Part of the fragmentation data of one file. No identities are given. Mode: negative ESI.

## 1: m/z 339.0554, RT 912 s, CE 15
<x>339.0545 271.1555 259.0976 190.9282 113.0242</x>
<abundance>100 1 1 1 1</abundance>

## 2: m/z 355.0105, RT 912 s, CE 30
<x>355.0145 311.0249 288.0258 287.0225 227.0716 207.0656 180.0658 113.0235</x>
<abundance>5 5 11 100 7 24 6 5</abundance>

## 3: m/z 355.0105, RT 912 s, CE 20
<x>355.0149 288.0259 287.0225 180.0658 113.0235</x>
<abundance>20 10 100 7 6</abundance>

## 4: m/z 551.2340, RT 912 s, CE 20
<x>551.2324 278.9147</x>
<abundance>100 1</abundance>

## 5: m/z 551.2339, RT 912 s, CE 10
<x>551.2324 414.8893</x>
<abundance>100 1</abundance>

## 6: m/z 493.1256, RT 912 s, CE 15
<x>447.1186 175.0247 113.0241</x>
<abundance>100 7 6</abundance>

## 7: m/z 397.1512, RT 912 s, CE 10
<x>397.1504 175.0240 113.0236</x>
<abundance>100 1 1</abundance>

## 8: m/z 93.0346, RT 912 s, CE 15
<x>93.0345 90.9042</x>
<abundance>100 1</abundance>

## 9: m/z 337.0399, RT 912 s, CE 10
<x>337.0393 269.0347 257.0820</x>
<abundance>100 7 1</abundance>

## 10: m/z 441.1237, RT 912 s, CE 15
<x>441.1225 304.9141 277.1230 175.0247 174.9560 113.0243</x>
<abundance>100 7 1 1 1 1</abundance>

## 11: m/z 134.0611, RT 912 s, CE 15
<x>134.0609 56.0139</x>
<abundance>100 1</abundance>

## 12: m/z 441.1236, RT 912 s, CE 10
<x>441.1225 372.9017 304.9140 175.0247</x>
<abundance>100 1 4 1</abundance>

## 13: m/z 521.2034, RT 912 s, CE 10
<x>521.2026 290.0877</x>
<abundance>100 1</abundance>

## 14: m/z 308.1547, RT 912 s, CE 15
<x>308.1538 262.0036 229.0871 178.9490 174.9561 87.0086</x>
<abundance>100 3 1 1 1 1</abundance>

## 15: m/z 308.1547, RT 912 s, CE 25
<x>308.1539 278.1400 262.0035 229.0871 229.0511 178.9490 178.0508 174.9561 87.0086</x>
<abundance>100 1 2 6 1 1 1 1 1</abundance>

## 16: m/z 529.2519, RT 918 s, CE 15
<x>529.2504 353.0879 175.0244 113.0240</x>
<abundance>100 7 1 1</abundance>

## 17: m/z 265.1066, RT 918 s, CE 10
<x>265.1061 221.1182 219.8455</x>
<abundance>100 1 1</abundance>

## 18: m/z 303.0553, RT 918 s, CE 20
<x>303.0546 223.0977 166.9243</x>
<abundance>90 100 4</abundance>

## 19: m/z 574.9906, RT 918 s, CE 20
<x>297.9816 277.0028 275.9997</x>
<abundance>4 7 100</abundance>

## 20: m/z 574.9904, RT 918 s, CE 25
<x>297.9816 277.0028 275.9996 196.0426</x>
<abundance>5 7 100 15</abundance>

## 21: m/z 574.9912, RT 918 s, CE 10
<x>574.9901 277.0033 276.0001</x>
<abundance>94 7 100</abundance>

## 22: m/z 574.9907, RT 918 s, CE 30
<x>297.9816 277.0028 275.9996 196.0426</x>
<abundance>7 7 100 50</abundance>

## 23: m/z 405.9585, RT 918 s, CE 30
<x>326.0011 277.0032 275.9999 197.0465 196.0429 164.9167 113.0234</x>
<abundance>27 4 49 8 100 12 7</abundance>

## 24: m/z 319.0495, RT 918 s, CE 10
<x>319.0491 174.9554 172.9910</x>
<abundance>100 1 1</abundance>

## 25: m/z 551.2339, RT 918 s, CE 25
<x>551.2324 375.0700 346.9023 278.9149 273.0953 185.0431 141.0168 113.0243</x>
<abundance>100 1 1 2 1 2 1 1</abundance>

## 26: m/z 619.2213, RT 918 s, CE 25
<x>619.2204 551.2325 278.9146 88.9878</x>
<abundance>18 100 5 4</abundance>

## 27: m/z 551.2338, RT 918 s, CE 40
<x>551.2326 453.2346 365.1820 321.1558 277.1295 273.0958 233.1032 229.0695 211.0589 189.0769 185.0431 141.0168 101.0243</x>
<abundance>41 8 10 6 10 11 8 10 4 11 93 100 9</abundance>

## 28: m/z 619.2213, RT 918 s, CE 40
<x>619.2197 561.2145 551.2324 517.2255 503.2097 453.2344 365.1818 321.1557 278.9152 277.1296 273.0958 233.1033 229.0693 189.0769 185.0431 164.9784 141.0168 101.0242 88.9878</x>
<abundance>6 21 100 4 9 6 6 4 16 7 14 6 10 8 70 5 63 6 6</abundance>

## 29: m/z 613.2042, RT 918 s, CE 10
<x>613.2033</x>
<abundance>100</abundance>

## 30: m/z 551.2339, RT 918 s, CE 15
<x>551.2324 414.8896</x>
<abundance>100 1</abundance>

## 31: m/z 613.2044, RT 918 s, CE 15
<x>613.2033 476.8607 437.1436</x>
<abundance>100 1 3</abundance>

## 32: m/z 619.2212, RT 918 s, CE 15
<x>619.2202 551.2325 88.9879</x>
<abundance>31 100 5</abundance>

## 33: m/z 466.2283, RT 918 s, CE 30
<x>290.0835 120.0124 113.0243</x>
<abundance>4 100 10</abundance>

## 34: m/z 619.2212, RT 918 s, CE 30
<x>619.2203 561.2151 551.2325 278.9151</x>
<abundance>16 5 100 7</abundance>

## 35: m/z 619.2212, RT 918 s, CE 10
<x>619.2200 551.2325 88.9876</x>
<abundance>100 67 5</abundance>

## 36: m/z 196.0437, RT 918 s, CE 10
<x>196.0435 182.0238 181.0203</x>
<abundance>100 1 14</abundance>

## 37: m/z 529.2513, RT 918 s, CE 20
<x>529.2502 471.2447 427.2183 353.0879 321.2069 175.0242 113.0237</x>
<abundance>100 4 1 4 1 1 2</abundance>

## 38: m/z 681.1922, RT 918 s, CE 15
<x>681.1885 613.2033 112.9855</x>
<abundance>5 29 100</abundance>

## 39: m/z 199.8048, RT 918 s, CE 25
<x>199.8047 184.0192 164.8358 163.8391 162.8387</x>
<abundance>74 26 93 6 100</abundance>

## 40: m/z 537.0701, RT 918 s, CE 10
<x>537.0688 175.0245 113.0238</x>
<abundance>100 1 1</abundance>

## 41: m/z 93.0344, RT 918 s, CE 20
<x>93.0343 65.0394</x>
<abundance>100 1</abundance>

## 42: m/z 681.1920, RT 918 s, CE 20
<x>613.2028 112.9855</x>
<abundance>53 100</abundance>

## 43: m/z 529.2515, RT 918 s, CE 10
<x>529.2503 353.0878</x>
<abundance>100 1</abundance>

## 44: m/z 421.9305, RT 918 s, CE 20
<x>297.9835 277.0032 275.9999 196.0428 124.9539 113.0233</x>
<abundance>7 9 100 14 10 7</abundance>

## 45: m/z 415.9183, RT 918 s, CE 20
<x>277.0031 275.9999 196.0428 116.9274</x>
<abundance>9 100 7 28</abundance>

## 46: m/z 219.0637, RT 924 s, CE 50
<x>202.8868 184.8761 166.0561 165.0528 147.0421 145.0265 79.9568 79.0547</x>
<abundance>19 32 6 100 15 6 6 4</abundance>

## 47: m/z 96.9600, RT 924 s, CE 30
<x>96.9599 79.9572 78.9589</x>
<abundance>100 20 19</abundance>

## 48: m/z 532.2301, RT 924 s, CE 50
<x>315.1590 251.1280 245.0809 234.1207 233.1173 231.0652 209.0443 207.1378 196.0424 182.0574 181.0494 163.0752 155.0640 154.0610 141.0544 137.0344 136.0501 113.0230 111.0439 110.0710 93.0446 85.0646</x>
<abundance>11 18 8 6 58 18 6 6 13 20 10 12 4 100 5 17 5 5 6 5 14 5</abundance>

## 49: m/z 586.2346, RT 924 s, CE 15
<x>586.2334 304.9144 113.0239 112.9854 96.9596</x>
<abundance>100 2 2 1 3</abundance>

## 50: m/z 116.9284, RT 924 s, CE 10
<x>116.9283 99.9256 73.0293</x>
<abundance>100 1 1</abundance>

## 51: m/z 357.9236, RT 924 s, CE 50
<x>196.8858 160.8413 152.8959 125.8723</x>
<abundance>5 100 6 29</abundance>

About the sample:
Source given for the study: Homo sapiens
Study: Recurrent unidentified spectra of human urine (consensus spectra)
